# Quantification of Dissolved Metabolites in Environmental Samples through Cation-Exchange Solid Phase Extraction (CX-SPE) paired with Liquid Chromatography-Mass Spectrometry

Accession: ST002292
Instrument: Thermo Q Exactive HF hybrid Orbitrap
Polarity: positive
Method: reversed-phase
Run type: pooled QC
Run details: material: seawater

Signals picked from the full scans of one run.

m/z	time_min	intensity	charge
226.180	4.89	7.7e4	-
138.995	4.89	1.1e5	-
151.556	4.90	2.6e5	2
139.547	4.90	1.9e5	-
333.119	4.90	9.8e4	-
266.061	4.90	9.0e4	-
222.499	4.90	9.0e4	-
148.552	4.90	8.6e4	-
342.129	4.90	8.3e4	-
159.041	4.90	7.6e4	-
92.523	4.90	7.4e4	-
265.055	4.91	5.9e5	1
301.102	4.91	2.3e5	-
292.092	4.91	1.6e5	-
163.579	4.91	1.5e5	-
296.052	4.91	1.3e5	-
440.171	4.91	9.3e4	-
399.144	4.91	9.1e4	-
137.112	4.91	8.2e4	-
483.096	4.91	6.5e4	-
132.078	4.91	6.5e4	-
306.081	4.91	5.5e5	1
160.060	4.91	3.6e5	2
140.107	4.91	2.7e5	-
122.089	4.91	2.5e5	-
237.083	4.91	2.1e5	2
172.069	4.91	2.0e5	-
317.075	4.91	1.2e5	-
447.347	4.91	1.0e5	-
220.589	4.91	9.8e4	-
222.500	4.91	9.3e4	-
390.034	4.91	8.8e4	-
226.160	4.91	8.1e4	-
200.076	4.91	8.0e4	-
310.103	4.91	7.2e4	-
152.071	4.91	7.1e4	-
143.066	4.91	6.8e4	-
151.091	4.92	3.8e5	1
150.552	4.92	1.5e5	-
234.158	4.92	1.3e5	-
341.291	4.92	1.1e5	-
279.207	4.92	8.9e4	-
193.131	4.92	5.2e5	1
172.146	4.92	3.6e5	1
372.249	4.92	9.7e4	-
262.165	4.92	9.7e4	-
216.207	4.92	8.1e4	-
150.085	4.93	6.8e4	-
245.096	4.94	1.4e5	-
480.258	4.94	9.1e4	1
250.051	4.95	2.8e5	1
141.107	4.95	1.3e5	-
174.538	4.95	1.3e5	-
195.051	4.95	7.9e4	-
111.021	4.96	4.2e5	-
274.201	4.96	7.8e4	-
153.091	4.97	3.5e5	1
133.065	4.97	7.0e4	-
188.165	4.98	7.7e4	-
298.144	4.99	7.4e4	-
149.060	5.00	1.7e5	-
177.055	5.01	3.6e5	1
188.563	5.01	3.5e5	-
608.386	5.03	1.9e5	1
240.196	5.03	1.1e5	-
123.081	5.04	7.5e4	-
309.227	5.05	5.1e5	1
331.209	5.06	4.2e5	1
354.285	5.06	1.2e5	-
254.118	5.06	8.2e4	-
326.254	5.07	2.2e5	-
225.196	5.07	1.1e5	-
329.194	5.07	7.8e4	-
188.563	5.07	4.0e5	-
324.238	5.07	8.4e4	-
184.133	5.09	1.0e5	-
288.160	5.10	8.1e4	-
288.196	5.11	8.7e4	-
149.023	5.11	5.3e5	1
188.563	5.11	3.3e5	-
230.085	5.11	2.2e5	1
195.065	5.11	9.0e4	-
275.142	5.11	6.5e4	-
175.573	5.12	2.4e5	2
155.060	5.12	4.7e5	2
268.086	5.12	3.6e5	1
221.060	5.12	3.0e5	1
171.102	5.12	2.6e5	-
309.112	5.12	2.2e5	1
284.058	5.12	1.2e5	-
189.112	5.13	2.6e5	1
152.017	5.13	1.8e5	-
125.096	5.13	1.3e5	-
222.500	5.13	6.8e4	-
162.091	5.14	1.9e5	1
155.053	5.15	3.3e5	1
447.347	5.16	1.1e5	-
188.563	5.17	3.7e5	-
150.091	5.17	2.4e5	-
184.170	5.17	1.8e5	1
192.065	5.17	8.2e4	-
111.021	5.17	4.3e5	-
212.165	5.17	1.1e5	-
164.107	5.17	1.1e5	-
328.100	5.18	3.7e5	1
210.205	5.18	1.8e5	-
181.524	5.22	6.5e4	-
231.047	5.23	9.4e4	-
147.044	5.23	7.5e4	-
161.565	5.23	1.0e5	-
452.571	5.23	9.6e4	2
524.284	5.24	8.3e4	1
153.091	5.24	1.8e5	-
367.020	5.24	6.9e4	-
202.037	5.26	8.0e4	-
179.107	5.27	4.5e5	1
211.079	5.27	2.6e5	1
350.082	5.27	1.2e5	-
147.062	5.28	7.3e4	-
252.091	5.28	7.0e4	-
184.133	5.29	1.8e5	-
240.196	5.29	1.7e5	1
288.196	5.29	1.4e5	-
202.144	5.29	1.1e5	-
238.180	5.29	7.9e4	-
222.501	5.30	6.7e4	-
176.573	5.31	7.8e4	-
316.155	5.31	7.5e4	-
156.060	5.32	3.7e5	2
188.563	5.32	3.4e5	-
256.154	5.33	4.3e5	1
166.052	5.33	8.2e4	-
228.123	5.33	6.6e4	-
105.034	5.33	3.5e5	-
177.091	5.33	8.5e4	-
244.133	5.33	6.8e4	-
165.091	5.33	6.5e4	-
198.004	5.34	1.6e5	-
350.082	5.34	1.2e5	-
230.139	5.34	1.4e5	1
139.112	5.36	1.9e5	-
157.122	5.36	1.7e5	-
152.098	5.37	1.2e5	-
111.021	5.38	3.9e5	-
166.123	5.39	3.5e5	1
102.533	5.39	2.7e5	-
123.097	5.39	1.6e5	-
302.212	5.39	9.3e4	-
463.230	5.39	6.5e4	-
162.091	5.40	9.1e4	-
222.500	5.40	6.6e4	-
188.563	5.42	3.7e5	-
213.146	5.42	1.1e5	-
236.222	5.42	1.1e5	-
191.164	5.43	2.2e5	1
373.234	5.44	5.5e5	1
353.124	5.44	1.7e5	1
151.075	5.44	6.4e4	-
228.138	5.46	1.2e5	-
246.080	5.46	6.6e4	-
111.021	5.47	4.6e5	-
191.070	5.51	2.7e5	1
328.100	5.51	2.4e5	1
136.022	5.52	1.9e5	-
105.034	5.52	1.3e5	-
181.086	5.52	7.3e4	-
232.154	5.53	1.2e5	-
175.075	5.53	1.5e5	-
155.107	5.53	1.1e5	-
167.575	5.53	6.8e4	-
163.075	5.54	1.3e5	-
161.060	5.54	7.3e4	-
274.201	5.56	6.6e4	-
166.123	5.57	5.2e5	-
240.196	5.59	1.2e5	-
177.091	5.59	9.6e4	-
188.563	5.60	3.7e5	-
209.107	5.60	1.4e5	-
296.141	5.61	7.0e4	-
244.227	5.63	8.3e4	-
293.196	5.64	1.3e5	-
258.149	5.64	1.3e5	1
310.222	5.64	9.7e4	-
156.991	5.65	1.7e5	-
315.178	5.65	1.2e5	-
249.095	5.66	2.5e5	-
230.139	5.66	2.4e5	1
243.088	5.66	1.8e5	-
105.034	5.68	7.9e4	-
162.091	5.69	2.4e5	-
124.112	5.70	7.6e4	-
227.125	5.71	6.5e4	-
222.170	5.72	8.8e4	-
222.502	5.72	6.7e4	-
205.144	5.72	1.6e5	1
453.344	5.72	1.1e5	-
173.165	5.72	6.4e4	-
103.032	5.74	1.6e5	-
188.563	5.75	3.6e5	-
322.186	5.76	8.0e4	-
250.051	5.76	7.6e4	-
346.175	5.77	8.7e4	-
312.160	5.77	1.2e5	-
166.123	5.79	4.8e5	1
139.112	5.79	8.5e4	-
151.112	5.79	9.6e4	-
207.065	5.79	7.9e4	-
179.070	5.79	7.5e4	-
109.065	5.80	9.9e4	-
111.021	5.80	4.5e5	-
218.157	5.81	1.3e5	-
356.186	5.81	9.7e4	-
171.138	5.82	2.1e5	-
240.150	5.83	1.0e5	-
209.077	5.83	8.4e4	-
200.147	5.84	6.2e5	-
176.554	5.84	2.5e5	-
191.070	5.84	7.9e4	-
188.563	5.85	5.4e5	-
199.133	5.85	9.0e4	-
244.191	5.85	7.9e4	-
274.090	5.85	9.9e4	-
181.122	5.86	8.6e4	-
111.021	5.86	4.4e5	-
190.058	5.86	7.2e4	-
197.173	5.87	1.1e5	-
201.150	5.87	7.2e4	-
356.132	5.89	8.6e4	-
288.217	5.90	9.4e4	-
180.138	5.91	2.1e5	1
174.091	5.91	1.3e5	-
190.123	5.93	7.7e4	-
111.021	5.94	4.8e5	-
162.091	5.96	1.2e5	-
111.021	5.97	4.4e5	-
177.091	5.98	9.8e4	-
212.165	5.98	8.0e4	-
447.347	5.98	7.9e4	-
230.175	5.98	5.6e5	1
273.207	5.98	8.4e4	-
164.107	6.00	6.8e4	-
151.075	6.00	2.7e5	1
246.149	6.01	1.7e5	2
222.503	6.01	6.8e4	-
227.103	6.01	4.3e5	1
328.223	6.01	4.3e5	1
246.113	6.01	2.3e5	1
283.165	6.01	2.2e5	-
305.147	6.01	1.0e5	-
141.029	6.02	7.7e4	-
191.045	6.02	7.1e4	-
284.128	6.04	8.9e4	-
111.021	6.05	4.3e5	-
188.563	6.05	3.6e5	-
384.296	6.05	1.1e5	-
175.075	6.06	1.5e5	-
198.185	6.06	1.3e5	-
389.251	6.06	9.6e4	-
111.021	6.07	4.2e5	-
187.133	6.09	1.1e5	-
221.074	6.10	1.8e5	-
169.122	6.10	7.1e4	-
123.117	6.10	6.4e4	-
204.138	6.11	2.4e5	1
286.180	6.11	8.9e4	-
287.070	6.13	1.2e5	-
164.552	6.13	8.1e4	-
149.060	6.13	1.8e5	-
333.076	6.13	6.4e4	-
183.989	6.14	7.8e4	-
121.029	6.14	7.2e4	-
210.185	6.14	1.4e5	1
191.107	6.16	9.2e4	-
213.037	6.16	7.7e4	-
422.142	6.17	2.6e5	1
195.084	6.17	1.8e5	-
144.138	6.17	4.6e5	1
111.021	6.17	4.4e5	-
188.563	6.17	4.0e5	-
206.081	6.18	2.0e5	1
268.170	6.19	2.4e5	-
163.039	6.19	1.0e5	-
236.165	6.19	2.6e5	1
194.154	6.19	9.6e4	-
184.043	6.19	6.5e4	-
421.093	6.23	3.0e5	1
213.091	6.23	2.1e5	-
225.094	6.23	1.6e5	1
111.021	6.25	4.2e5	-
217.078	6.27	1.1e5	-
176.071	6.28	1.6e5	-
111.021	6.29	4.3e5	-
356.132	6.29	1.2e5	-
205.086	6.29	8.5e4	-
203.128	6.29	1.6e5	-
182.581	6.29	1.1e5	-
185.117	6.29	1.1e5	-
282.101	6.29	9.4e4	-
162.068	6.30	1.6e5	-
447.347	6.30	1.3e5	-
139.112	6.30	9.4e4	-
210.197	6.30	8.3e4	-
235.075	6.30	7.8e4	-
392.288	6.30	6.6e4	-
205.122	6.30	5.6e5	1
188.563	6.30	3.4e5	-
323.128	6.30	9.5e4	-
151.075	6.31	1.2e5	-
260.165	6.32	7.1e4	-
167.107	6.33	2.2e5	1
149.096	6.33	2.0e5	1
189.091	6.34	1.4e5	-
165.091	6.34	7.8e4	-
421.093	6.34	4.9e5	1
198.149	6.36	2.9e5	1
216.159	6.36	1.9e5	-
175.075	6.36	1.7e5	-
225.055	6.36	8.7e4	-
243.065	6.36	8.3e4	-
195.138	6.36	7.8e4	-
181.090	6.37	7.3e4	-
345.227	6.37	6.6e4	-
180.138	6.37	2.1e5	-
296.141	6.37	1.2e5	-
195.084	6.38	7.4e4	-
200.074	6.38	3.1e5	-
181.054	6.38	2.4e5	2
255.159	6.40	2.3e5	1
163.075	6.41	1.7e5	-
156.991	6.41	1.7e5	-
177.091	6.42	1.8e5	-
356.131	6.42	1.1e5	-
101.985	6.42	1.2e5	-
192.976	6.43	2.2e5	-
201.131	6.43	1.1e5	-
205.086	6.43	1.1e5	-
184.819	6.43	8.1e4	-
200.033	6.43	6.5e4	-
156.984	6.43	4.3e5	-
110.521	6.43	1.4e5	-
137.987	6.43	1.2e5	-
182.033	6.43	8.2e4	-
212.032	6.43	7.4e4	-
199.988	6.44	4.6e5	-
171.006	6.44	2.5e5	-
181.090	6.44	1.5e5	-
195.994	6.44	1.2e5	-
283.274	6.44	1.0e5	-
153.993	6.44	8.6e4	-
220.079	6.44	7.5e4	-
174.995	6.44	7.4e4	-
111.522	6.44	6.6e4	-
185.023	6.44	2.3e5	-
233.201	6.44	1.7e5	-
202.217	6.44	1.2e5	-
389.314	6.44	8.6e4	-
165.983	6.44	6.8e4	-
111.021	6.45	4.2e5	-
193.615	6.45	3.4e5	-
167.548	6.45	1.5e5	-
222.502	6.45	1.3e5	-
113.036	6.45	8.2e4	-
146.039	6.45	6.9e4	-
247.178	6.45	5.2e5	1
109.023	6.45	3.7e5	-
111.541	6.45	3.7e5	-
309.148	6.45	3.0e5	-
152.995	6.45	2.5e5	-
222.505	6.45	2.1e5	-
183.521	6.45	1.9e5	-
184.821	6.45	1.8e5	-
194.975	6.45	1.5e5	-
282.131	6.45	1.1e5	-
350.175	6.45	1.1e5	-
166.064	6.45	1.0e5	-
166.159	6.45	8.4e4	-
228.105	6.45	8.3e4	-
170.096	6.45	7.8e4	-
244.170	6.45	6.9e4	-
108.081	6.45	6.8e4	-
152.588	6.45	6.6e4	-
155.994	6.46	1.8e5	-
178.991	6.46	9.8e4	-
111.537	6.46	7.4e4	-
186.019	6.46	7.2e4	-
190.979	6.46	3.3e5	-
183.936	6.46	1.0e5	-
214.943	6.46	7.1e4	-
278.910	6.46	7.0e4	-
114.039	6.46	6.9e4	-
187.177	6.46	6.5e4	-
147.031	6.47	2.5e5	-
169.977	6.47	2.1e5	-
152.036	6.47	1.1e5	-
193.974	6.47	8.6e4	-
141.983	6.47	6.7e4	-
391.284	6.47	5.1e5	1
188.563	6.47	3.9e5	-
447.347	6.47	2.7e5	-
125.038	6.47	1.5e5	-
